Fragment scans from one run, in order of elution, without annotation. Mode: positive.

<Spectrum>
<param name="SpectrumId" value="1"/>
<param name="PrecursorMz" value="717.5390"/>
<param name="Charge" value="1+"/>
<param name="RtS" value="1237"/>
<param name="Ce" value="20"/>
<mass>717.5375 715.5243 663.3799 547.5411 377.2245 369.3678 369.3473 353.2296 352.2122 351.2124 350.2007 349.1978 335.2166 331.1772 223.1190 163.9796 135.1149 109.0988</mass>
<int>1000 222 111 81 91 81 108 116 115 638 204 407 115 88 76 140 76 77</int>
</Spectrum>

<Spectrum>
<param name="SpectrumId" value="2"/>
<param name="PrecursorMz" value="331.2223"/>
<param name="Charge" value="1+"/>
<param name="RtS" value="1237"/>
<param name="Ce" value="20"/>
<mass>331.2234 251.2587 240.2662 228.1147 212.9680 158.0289 157.0460 143.1812 73.0837</mass>
<int>597 134 1000 343 433 448 537 134 134</int>
</Spectrum>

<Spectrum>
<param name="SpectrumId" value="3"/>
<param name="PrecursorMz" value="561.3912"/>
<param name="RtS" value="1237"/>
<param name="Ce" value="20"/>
<mass>561.3940 547.7960 544.4659 371.2247 365.3526 357.1466 331.1406 285.2346 281.2928 273.0996 197.1358 195.0961 193.0438 147.1181</mass>
<int>1000 59 89 78 33 78 70 96 133 33 100 163 85 122</int>
</Spectrum>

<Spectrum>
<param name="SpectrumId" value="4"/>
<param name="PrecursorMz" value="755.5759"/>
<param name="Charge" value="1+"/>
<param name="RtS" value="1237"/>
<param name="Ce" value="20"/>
<mass>755.5742 753.5608 687.5475 656.4835 618.3649 575.5052 500.3393 453.1755 374.2042 319.2595 317.2070 317.1676 265.1346 245.2291 184.0717 165.1651 163.1473 124.9989</mass>
<int>180 86 54 57 59 57 101 61 79 74 56 50 65 59 1000 54 50 113</int>
</Spectrum>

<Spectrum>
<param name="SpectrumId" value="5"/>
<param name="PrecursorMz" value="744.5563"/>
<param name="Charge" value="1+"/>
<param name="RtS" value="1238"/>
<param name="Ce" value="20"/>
<mass>744.5566 742.7590 742.5748 742.5453 726.6675 685.5448 508.5439 379.2068 378.2170 377.2261 376.2191 375.2131 373.1934 210.0835 189.1619 184.0855 184.0732 147.1161</mass>
<int>333 158 103 399 124 181 126 138 115 445 126 1000 152 155 118 101 457 129</int>
</Spectrum>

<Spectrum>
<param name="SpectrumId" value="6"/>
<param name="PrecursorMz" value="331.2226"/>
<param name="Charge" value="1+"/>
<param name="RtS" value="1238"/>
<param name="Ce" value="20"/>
<mass>331.2243 227.2137 132.1591</mass>
<int>1000 66 66</int>
</Spectrum>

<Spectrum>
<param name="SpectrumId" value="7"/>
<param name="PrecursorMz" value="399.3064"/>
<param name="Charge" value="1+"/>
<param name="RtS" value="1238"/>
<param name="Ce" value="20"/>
<mass>399.3049 338.3476 335.2977 321.3148 297.2823 263.2552 239.2385 139.0739 121.0990 69.0678 56.0496 55.0541 46.0653 44.9788 40.9613</mass>
<int>1000 219 126 116 113 76 93 159 163 156 120 163 146 130 183</int>
</Spectrum>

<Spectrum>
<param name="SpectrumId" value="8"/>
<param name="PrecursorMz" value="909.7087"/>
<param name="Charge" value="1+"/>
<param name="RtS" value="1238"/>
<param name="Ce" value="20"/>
<mass>909.7083 907.6918 902.0823 793.6102 653.4719 639.4158 630.4683 629.4642 613.4803 585.3815 575.5006 565.4550 393.0311 362.9684 335.2253 293.1718 235.1042 175.1465</mass>
<int>1000 653 165 150 142 146 165 205 138 114 157 146 161 142 154 264 157 122</int>
</Spectrum>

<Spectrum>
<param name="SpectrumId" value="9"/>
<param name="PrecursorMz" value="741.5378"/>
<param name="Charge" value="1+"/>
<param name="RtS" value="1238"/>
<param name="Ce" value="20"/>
<mass>741.5399 643.4012 504.1061 385.2021 375.2189 374.1982 373.1967 370.3506 369.3507 339.1887 296.0991 233.1512 209.0783 205.0822 184.0735 180.0705 166.0627 46.0653</mass>
<int>1000 195 169 159 215 190 574 513 333 292 185 179 210 185 559 174 154 179</int>
</Spectrum>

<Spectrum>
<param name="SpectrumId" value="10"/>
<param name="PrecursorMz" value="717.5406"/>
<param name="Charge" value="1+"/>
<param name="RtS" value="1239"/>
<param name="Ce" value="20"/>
<mass>717.5391 715.5295 715.4993 635.4553 353.2275 352.2156 351.2141 350.1985 349.1959 347.1795 344.1266 335.2187 333.2048 223.0890 149.1342 147.1220 129.0517 67.0551</mass>
<int>1000 171 55 48 82 115 480 139 747 118 49 165 155 50 57 63 60 49</int>
</Spectrum>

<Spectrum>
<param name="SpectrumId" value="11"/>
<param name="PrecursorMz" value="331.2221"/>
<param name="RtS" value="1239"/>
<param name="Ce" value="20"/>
<mass>331.2227 240.2671 237.8448 136.0835</mass>
<int>1000 266 70 398</int>
</Spectrum>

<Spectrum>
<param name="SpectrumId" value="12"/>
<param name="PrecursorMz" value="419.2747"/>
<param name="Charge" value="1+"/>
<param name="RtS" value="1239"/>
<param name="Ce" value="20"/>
<mass>419.2740 415.3571 368.3079 313.1305 303.2169 285.1756 284.1308 216.9228 183.0487 163.1675 85.1020 57.0709 43.0542</mass>
<int>1000 27 41 28 35 8 8 32 8 8 52 33 65</int>
</Spectrum>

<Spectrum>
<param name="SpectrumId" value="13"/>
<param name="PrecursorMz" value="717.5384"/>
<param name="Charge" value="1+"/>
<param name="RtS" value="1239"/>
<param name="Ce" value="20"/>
<mass>717.5405 715.5228 576.5080 405.3130 372.1617 353.2255 351.2117 350.2016 349.2336 349.1967 335.2180 334.2097 333.2011 331.1835 263.1227 215.1807 161.1336 149.1338</mass>
<int>1000 126 35 39 52 62 292 94 38 431 46 51 115 35 47 46 46 63</int>
</Spectrum>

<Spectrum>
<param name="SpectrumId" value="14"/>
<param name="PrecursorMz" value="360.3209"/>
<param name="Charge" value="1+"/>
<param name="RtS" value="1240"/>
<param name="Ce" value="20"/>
<mass>360.3248 230.2874 196.9789 138.1705 90.9761 59.9912 56.0582</mass>
<int>1000 95 347 95 495 168 95</int>
</Spectrum>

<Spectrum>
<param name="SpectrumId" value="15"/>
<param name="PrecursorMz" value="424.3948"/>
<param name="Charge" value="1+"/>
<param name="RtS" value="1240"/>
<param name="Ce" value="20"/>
<mass>424.3952 364.8991 357.1432 354.8424 344.1331 241.7976 159.1233 158.1356 71.0859 43.0548</mass>
<int>1000 19 123 19 64 19 44 206 89 100</int>
</Spectrum>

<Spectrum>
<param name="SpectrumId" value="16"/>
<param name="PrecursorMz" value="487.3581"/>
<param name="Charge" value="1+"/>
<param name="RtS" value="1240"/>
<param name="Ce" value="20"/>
<mass>487.3596 444.4007 442.4091 433.0442 424.4613 424.3905 398.3178 158.1375 134.0430 76.1053</mass>
<int>1000 104 139 104 147 459 35 251 93 35</int>
</Spectrum>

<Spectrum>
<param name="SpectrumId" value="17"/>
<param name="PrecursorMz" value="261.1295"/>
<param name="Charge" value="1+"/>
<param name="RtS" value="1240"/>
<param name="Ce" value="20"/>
<mass>261.1295 149.1339 101.4115</mass>
<int>1000 860 158</int>
</Spectrum>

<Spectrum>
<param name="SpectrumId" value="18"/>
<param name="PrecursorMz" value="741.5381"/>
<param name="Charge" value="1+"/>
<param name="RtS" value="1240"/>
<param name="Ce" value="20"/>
<mass>741.5393 739.5417 739.5148 675.5146 524.4723 413.3371 376.2141 375.2123 373.1964 369.3501 359.2170 301.0829 266.9634 239.2382 184.0730 183.1017 133.1000 110.0329</mass>
<int>1000 114 180 124 134 101 124 565 693 225 105 134 88 105 173 196 131 114</int>
</Spectrum>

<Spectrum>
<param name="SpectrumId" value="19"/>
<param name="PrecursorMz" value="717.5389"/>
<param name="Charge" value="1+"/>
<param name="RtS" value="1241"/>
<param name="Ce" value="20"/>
<mass>717.5370 715.5435 715.5197 594.4513 352.2141 351.2340 351.2132 349.2265 349.1980 347.1750 335.2156 334.2042 333.2032 249.1086 197.1185 161.1306 131.0865 67.0519</mass>
<int>1000 87 150 60 200 54 771 99 642 67 82 60 84 116 72 63 72 84</int>
</Spectrum>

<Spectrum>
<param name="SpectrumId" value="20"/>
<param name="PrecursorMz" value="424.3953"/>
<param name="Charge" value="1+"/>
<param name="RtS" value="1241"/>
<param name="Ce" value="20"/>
<mass>424.3957 357.2036 357.1457 351.7051 344.1225 292.0995 281.1346 266.2807 210.2184 198.1825 182.1881 180.1739 178.0059 118.9790 75.0246 71.0863</mass>
<int>1000 117 101 28 66 28 79 117 50 38 233 95 28 28 107 123</int>
</Spectrum>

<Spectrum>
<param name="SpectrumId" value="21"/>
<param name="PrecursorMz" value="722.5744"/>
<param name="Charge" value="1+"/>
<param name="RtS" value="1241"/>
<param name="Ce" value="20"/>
<mass>722.5731 720.5571 716.5063 509.3210 369.3504 357.1846 354.2327 353.2296 352.2162 351.2164 339.2062 325.2004 292.2988 239.1238 215.1466 195.0961 59.0481 46.0709</mass>
<int>613 291 56 52 113 91 251 1000 132 87 73 47 60 47 47 67 69 120</int>
</Spectrum>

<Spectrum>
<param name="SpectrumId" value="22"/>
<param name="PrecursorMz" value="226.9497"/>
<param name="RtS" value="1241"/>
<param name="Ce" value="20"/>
<mass>90.9750 43.0289</mass>
<int>600 1000</int>
</Spectrum>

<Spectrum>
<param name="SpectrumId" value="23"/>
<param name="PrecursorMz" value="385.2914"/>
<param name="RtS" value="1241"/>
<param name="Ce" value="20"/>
<mass>385.2916 338.3422 300.2785 296.9601 291.1547 167.1405 144.8827 136.1622 133.1035 81.0703</mass>
<int>1000 330 173 47 47 325 47 47 173 183</int>
</Spectrum>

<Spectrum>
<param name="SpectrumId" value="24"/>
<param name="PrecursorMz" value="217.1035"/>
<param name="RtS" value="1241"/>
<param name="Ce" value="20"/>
<mass>217.1006 212.7165 126.9640 77.1813 66.3738 45.0429 41.5156</mass>
<int>1000 141 141 141 141 141 141</int>
</Spectrum>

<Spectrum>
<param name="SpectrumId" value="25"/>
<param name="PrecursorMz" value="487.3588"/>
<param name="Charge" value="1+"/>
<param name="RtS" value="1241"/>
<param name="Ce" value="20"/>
<mass>487.3584 481.9038 468.5124 442.4020 428.1897 426.3972 425.2191 424.3877 368.2822 363.2410 313.9929 274.7462 176.1429 115.9266 46.0667</mass>
<int>877 92 69 1000 454 246 285 192 454 192 69 77 261 69 677</int>
</Spectrum>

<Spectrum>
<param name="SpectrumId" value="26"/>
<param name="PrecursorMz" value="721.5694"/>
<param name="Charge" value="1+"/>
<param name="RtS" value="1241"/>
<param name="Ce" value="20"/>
<mass>721.5706 719.5548 483.3486 463.2129 367.3352 354.2325 353.2278 351.2123 337.2368 336.2271 191.0681 164.9212 159.1157 153.0855 114.0673 104.9910 85.9985 40.9605</mass>
<int>1000 545 36 36 51 194 952 368 39 43 37 52 67 44 40 35 37 36</int>
</Spectrum>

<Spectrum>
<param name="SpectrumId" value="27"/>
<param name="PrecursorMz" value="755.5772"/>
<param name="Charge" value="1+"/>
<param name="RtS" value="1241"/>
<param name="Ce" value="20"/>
<mass>755.5746 753.6360 697.4758 687.5626 617.5093 601.4343 598.4964 575.5016 563.3415 499.3328 488.3065 395.3340 391.2163 185.0742 184.0724 181.7809 181.0831 153.1256</mass>
<int>346 64 61 195 51 48 48 60 47 49 49 45 51 47 1000 48 187 53</int>
</Spectrum>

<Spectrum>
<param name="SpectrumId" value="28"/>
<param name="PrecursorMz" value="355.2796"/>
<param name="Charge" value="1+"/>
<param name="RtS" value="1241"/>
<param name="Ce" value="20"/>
<mass>355.2795 332.6663 297.2860 288.1214 287.0254 201.0347 196.7964 121.1006 100.9151 81.0875</mass>
<int>1000 46 102 42 148 42 42 107 42 42</int>
</Spectrum>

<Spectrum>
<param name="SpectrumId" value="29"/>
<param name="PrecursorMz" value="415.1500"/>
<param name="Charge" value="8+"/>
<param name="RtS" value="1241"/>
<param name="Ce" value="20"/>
<mass>417.2606 417.2198 417.1937 417.0344 265.2965 233.4249 214.9625 211.7319 165.0923 144.9342 142.9401 137.0568 126.7303 116.0534 112.7035 78.0759 57.0701 44.0618</mass>
<int>826 326 314 430 105 105 209 105 465 314 1000 593 105 512 105 105 488 453</int>
</Spectrum>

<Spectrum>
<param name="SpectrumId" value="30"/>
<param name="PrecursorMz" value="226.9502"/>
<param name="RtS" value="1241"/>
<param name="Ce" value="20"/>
<mass>161.6293 158.4480 91.9803 81.6092</mass>
<int>177 177 1000 177</int>
</Spectrum>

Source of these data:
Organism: Homo sapiens
Acquired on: Bruker TIMS tof MS
Study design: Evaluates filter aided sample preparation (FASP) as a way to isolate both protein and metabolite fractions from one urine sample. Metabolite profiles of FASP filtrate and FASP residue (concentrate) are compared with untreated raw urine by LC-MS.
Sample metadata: extract: FASP residue (concentrate); material: urine; chromatography: Reversed phase; Bruker Intensity Solo 1.8 C18-2 (2.1 × 100 mm 1.8 μm 90 Å)
Project: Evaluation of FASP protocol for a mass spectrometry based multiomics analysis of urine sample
